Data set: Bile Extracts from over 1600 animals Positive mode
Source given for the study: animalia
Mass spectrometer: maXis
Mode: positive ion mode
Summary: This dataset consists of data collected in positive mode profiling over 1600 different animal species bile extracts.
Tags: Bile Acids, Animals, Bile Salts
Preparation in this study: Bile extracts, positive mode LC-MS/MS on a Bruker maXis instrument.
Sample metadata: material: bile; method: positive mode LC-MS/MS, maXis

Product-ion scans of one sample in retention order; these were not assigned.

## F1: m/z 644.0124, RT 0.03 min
strong (>30%): 333.274
medium (5-30%): 334.269 644.010 301.144 335.281 355.201 602.030 339.236 339.210
weak (<5%): 167.991 362.970 333.169 351.134 353.181

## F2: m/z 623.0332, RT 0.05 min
strong (>30%): 623.033 540.006 477.989
medium (5-30%): 558.020 455.986 393.969 475.993 413.977 415.974 331.956 541.006 289.946 351.963 457.981 353.954 478.988
weak (<5%): 391.975 269.939 395.965 559.020 245.940 290.929

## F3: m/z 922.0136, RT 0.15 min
strong (>30%): 922.011
medium (5-30%): 301.141
weak (<5%): 302.144 433.932 789.917 825.385 583.038 671.265

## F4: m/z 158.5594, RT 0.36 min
strong (>30%): 101.061
medium (5-30%): 102.066 128.081 98.100 126.101
weak (<5%): 104.115 99.060 119.065

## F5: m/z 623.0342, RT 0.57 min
strong (>30%): 623.033 540.007 477.991 558.017
medium (5-30%): 455.986 393.970 475.996 413.975 541.009 331.952 415.970 457.983 351.959 559.015 290.927 289.943 373.968 353.958 287.950 269.941 395.965 478.984

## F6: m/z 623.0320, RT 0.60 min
strong (>30%): 540.006 623.034 477.989 558.011
medium (5-30%): 475.993 393.969 455.986 415.974 331.957 413.978 541.013 351.959 478.986 333.946 353.957 329.958 289.948
weak (<5%): 457.989 287.946 247.243 265.255 267.946

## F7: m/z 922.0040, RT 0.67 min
strong (>30%): 104.109 280.089
medium (5-30%): 789.979 920.132 467.836 914.118

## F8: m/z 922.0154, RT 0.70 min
strong (>30%): 922.016
medium (5-30%): 104.107
weak (<5%): 177.014 281.093 280.086 720.968 301.136 296.067 262.995 316.994 327.012 563.967

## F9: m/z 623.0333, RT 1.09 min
strong (>30%): 540.006 623.032 477.989 558.017
medium (5-30%): 393.970 475.993 455.989 413.976 415.972 541.006 331.954 351.957 457.984 559.015 289.943 478.990 353.957
weak (<5%): 395.972 557.934 411.975 290.930 125.995

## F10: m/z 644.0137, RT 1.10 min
strong (>30%): 333.275 334.277
medium (5-30%): 333.210 602.031 355.192 104.112 206.044 334.245 386.189 333.166 173.011
weak (<5%): 171.050

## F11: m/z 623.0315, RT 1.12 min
strong (>30%): 540.005 623.032 477.989 558.012
medium (5-30%): 455.986 475.991 393.970 413.975 331.956 415.970 541.009 351.961 457.985 289.942 291.940 478.990 290.927
weak (<5%): 395.964 287.949 329.953 333.945 353.955

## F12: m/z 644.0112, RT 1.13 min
strong (>30%): 333.272
medium (5-30%): 334.272 644.015 602.032 349.045 335.236 332.196 339.216 331.202 329.258 420.120

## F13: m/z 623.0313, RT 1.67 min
strong (>30%): 540.006 623.032 477.989
medium (5-30%): 558.017 393.970 475.994 455.986 415.974 413.977 541.010 331.955 351.959 289.943 353.955 478.982 329.959
weak (<5%): 373.964 349.962 352.948 290.929 457.983 559.019

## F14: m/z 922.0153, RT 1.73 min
strong (>30%): 922.016
medium (5-30%): 301.145
weak (<5%): 677.965 363.248 643.991 204.995 278.075 790.052 688.872

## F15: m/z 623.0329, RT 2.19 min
strong (>30%): 540.004 623.032 477.990 558.016
medium (5-30%): 475.995 393.971 455.987 413.975 415.977 541.008 331.953 351.955 457.987 289.939 269.935
weak (<5%): 373.965 333.952 309.951 290.932 352.941 287.953 493.999

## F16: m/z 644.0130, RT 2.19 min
strong (>30%): 333.277
medium (5-30%): 334.288 644.007 335.278 261.040 333.198 602.038
weak (<5%): 334.202 349.054 331.276 457.179 334.228 321.163 371.006

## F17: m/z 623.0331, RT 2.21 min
strong (>30%): 623.032 540.006 477.987
medium (5-30%): 558.019 475.994 455.988 393.972 541.007 415.970 413.979 331.952 351.960 289.946 291.941 395.963 353.957
weak (<5%): 457.972 269.933 125.991 333.951 287.952 559.011

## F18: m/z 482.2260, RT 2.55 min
strong (>30%): 184.074 104.108
medium (5-30%): 185.081 482.221 209.127 337.203 466.234 125.001
weak (<5%): 338.139 186.076 466.148 225.123 104.077 254.100 283.168 423.199 384.229 299.161 277.039 339.212 378.101 189.127

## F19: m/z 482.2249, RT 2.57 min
strong (>30%): 184.075
medium (5-30%): 104.108 466.225 209.134 297.140 185.075 337.197 341.114 235.113 219.125 356.070
weak (<5%): 357.225 455.273 467.221 233.097 279.113 367.251 474.940 119.099 227.122 235.051 300.996

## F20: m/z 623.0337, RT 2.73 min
strong (>30%): 540.006 623.031 477.990 558.020
medium (5-30%): 475.992 393.973 455.989 541.007 413.979 415.971 331.955 289.939 125.995 351.958 478.986 457.986 395.961
weak (<5%): 287.949 290.930 373.968 416.962 353.957

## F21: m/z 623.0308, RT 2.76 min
strong (>30%): 540.005 623.035 477.987
medium (5-30%): 558.012 393.971 455.989 415.974 475.991 413.973 541.016 331.954 351.959 457.990 353.954
weak (<5%): 289.948 125.993 395.967 329.961 559.014 333.943 456.991 184.071

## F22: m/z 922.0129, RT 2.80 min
strong (>30%): 922.012
medium (5-30%): 104.108 301.140
weak (<5%): 428.199 169.130 357.172 413.253

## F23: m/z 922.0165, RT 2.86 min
strong (>30%): 922.018
medium (5-30%): 104.112 104.095 184.074
weak (<5%): 565.970 301.144 677.989 356.183 789.983 185.019 480.245 405.221

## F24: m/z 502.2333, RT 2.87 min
strong (>30%): 184.072 304.156 126.025 161.133 179.145
medium (5-30%): 104.111 322.165 304.112 185.078 133.103 305.162 502.226 95.090 323.178 194.048 481.251 127.033 135.121 105.067 137.136 240.107 162.129

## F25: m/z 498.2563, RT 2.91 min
strong (>30%): 184.075
medium (5-30%): 104.110 197.080 496.236 105.109
weak (<5%): 184.032 154.123 185.077 480.250 239.129 234.082 223.148

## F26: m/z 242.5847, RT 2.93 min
strong (>30%): 209.133 184.075 227.141 140.108
medium (5-30%): 240.100 225.122 166.099 227.059 112.107 182.116 156.143 95.083 166.131 158.115 240.067 164.991 209.055 180.093 184.137 213.958 169.122 219.025

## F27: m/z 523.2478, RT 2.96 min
strong (>30%): 354.242 184.073 523.246
medium (5-30%): 355.239 398.207 354.183 219.136 249.067 231.056 124.999 104.108 214.048 354.134 317.200
weak (<5%): 352.202 298.011 352.227 219.055 203.006 191.072 160.085 195.085

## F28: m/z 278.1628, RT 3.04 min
strong (>30%): 149.025
medium (5-30%): 184.075 104.109 192.139
weak (<5%): 248.178 125.001 150.022 184.047 108.045 107.085 166.121 105.068 155.016 240.100 223.146 153.028

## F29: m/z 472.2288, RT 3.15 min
strong (>30%): 184.075
medium (5-30%): 104.107 185.080 125.002
weak (<5%): 184.025 454.208 289.166

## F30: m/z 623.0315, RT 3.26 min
strong (>30%): 540.006 623.032 477.989 558.017
medium (5-30%): 475.993 393.966 455.988 413.977 415.973 184.075 541.008 331.950 289.941 351.963 478.985 457.983
weak (<5%): 353.954 204.974 559.021 274.933 269.937 333.950
